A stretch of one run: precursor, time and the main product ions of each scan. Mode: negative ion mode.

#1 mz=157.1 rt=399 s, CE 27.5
<8% at m/z 94.9 101.0 114.1 129.0 130.0 137.8 139.0.
8-33% at m/z 113.0.
>33% at m/z 157.0.

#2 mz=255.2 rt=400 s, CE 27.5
<8% at m/z 183.3 193.1 210.0 235.8 238.0.
8-33% at m/z 245.9 255.2.
>33% at m/z 237.0.

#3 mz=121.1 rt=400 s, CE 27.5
<8% at m/z 77.0 93.1.
>33% at m/z 121.0.

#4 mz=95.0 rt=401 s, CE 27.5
>33% at m/z 94.8.

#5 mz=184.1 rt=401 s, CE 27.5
<8% at m/z 56.9 57.6 97.1 155.9 157.1 166.0.
8-33% at m/z 69.0 93.1 96.1 101.0 109.2 125.1 136.8 140.1 140.9 151.0 155.0 166.9.
>33% at m/z 89.0 139.0 165.1.

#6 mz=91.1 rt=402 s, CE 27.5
<8% at m/z 58.9 70.9 88.9.
>33% at m/z 90.9.

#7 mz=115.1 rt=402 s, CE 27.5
<8% at m/z 71.0 97.0.
>33% at m/z 114.9.

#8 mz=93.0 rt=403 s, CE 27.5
>33% at m/z 93.0.

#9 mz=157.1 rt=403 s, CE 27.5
<8% at m/z 70.9 101.0 111.1 112.1 113.0 113.9 125.1 129.0 139.0.
>33% at m/z 157.0.

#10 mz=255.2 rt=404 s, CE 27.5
<8% at m/z 198.9.
8-33% at m/z 210.9 235.9 245.9 246.8.
>33% at m/z 236.8 254.9.

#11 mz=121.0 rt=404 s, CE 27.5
<8% at m/z 77.0 92.8 101.1.
>33% at m/z 120.9.

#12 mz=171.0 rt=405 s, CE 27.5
<8% at m/z 59.0 83.2 97.3 109.1 110.1 125.1 125.9 142.1 152.0.
8-33% at m/z 153.2.
>33% at m/z 127.1 171.1.

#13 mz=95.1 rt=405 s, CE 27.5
<8% at m/z 94.1.
>33% at m/z 95.0.

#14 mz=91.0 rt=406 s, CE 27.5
<8% at m/z 58.9 89.0.
8-33% at m/z 70.9.
>33% at m/z 91.0.

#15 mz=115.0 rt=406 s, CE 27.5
<8% at m/z 59.1 70.9.
>33% at m/z 114.9.

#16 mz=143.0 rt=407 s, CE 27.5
<8% at m/z 80.9 99.0 112.8.
8-33% at m/z 125.0.
>33% at m/z 143.1.

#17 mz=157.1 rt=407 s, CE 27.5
<8% at m/z 84.9 95.1 98.8 101.0 111.0 112.5 113.1 127.1 129.1 139.0.
>33% at m/z 157.1.

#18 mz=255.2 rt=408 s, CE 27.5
<8% at m/z 238.1 247.1.
8-33% at m/z 235.7 245.5 246.5 255.0.
>33% at m/z 236.8.

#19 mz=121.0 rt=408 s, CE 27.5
<8% at m/z 77.0 78.0.
>33% at m/z 121.0.

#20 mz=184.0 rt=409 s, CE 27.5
<8% at m/z 68.9 85.1 109.1 110.0 131.7 157.0 174.0.
8-33% at m/z 57.1 100.8 123.2 124.9 140.0 141.1 166.1.
>33% at m/z 89.0 139.1 165.1.

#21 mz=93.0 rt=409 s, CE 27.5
>33% at m/z 93.0.

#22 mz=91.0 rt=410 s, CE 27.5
<8% at m/z 58.9 70.9 89.0.
>33% at m/z 91.0.

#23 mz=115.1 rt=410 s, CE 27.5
<8% at m/z 58.9 71.0 96.9.
>33% at m/z 115.0.

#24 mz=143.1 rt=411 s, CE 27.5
<8% at m/z 73.1 98.0 98.9 100.2 111.0 125.0.
>33% at m/z 143.0.

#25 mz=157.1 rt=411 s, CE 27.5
<8% at m/z 71.0 95.2 101.0 112.0 114.1 127.1 129.1 130.1 139.0.
8-33% at m/z 112.9.
>33% at m/z 157.1.

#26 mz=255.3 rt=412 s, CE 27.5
<8% at m/z 210.0 226.4 228.1 232.4 238.0 240.1.
8-33% at m/z 210.9 236.1 245.9 246.8.
>33% at m/z 236.9 255.1.

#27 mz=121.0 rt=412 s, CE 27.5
<8% at m/z 77.1.
>33% at m/z 120.9.

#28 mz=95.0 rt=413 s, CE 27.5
<8% at m/z 94.1.
>33% at m/z 94.9.

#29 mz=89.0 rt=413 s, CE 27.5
>33% at m/z 88.9.

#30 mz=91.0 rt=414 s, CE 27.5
<8% at m/z 59.0 70.9 89.0.
>33% at m/z 90.9.

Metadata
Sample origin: Rattus norvegicus
Mass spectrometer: Thermo Q Exactive Orbitrap
This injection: method: negative mode, reversed phase C18-PFP; material: brain tissue; chromatography: Reversed phase; ACE Excel 2 C18-PFP (100 x 2.1mm, 2um)
Dataset: Cocaine administration and withdrawal
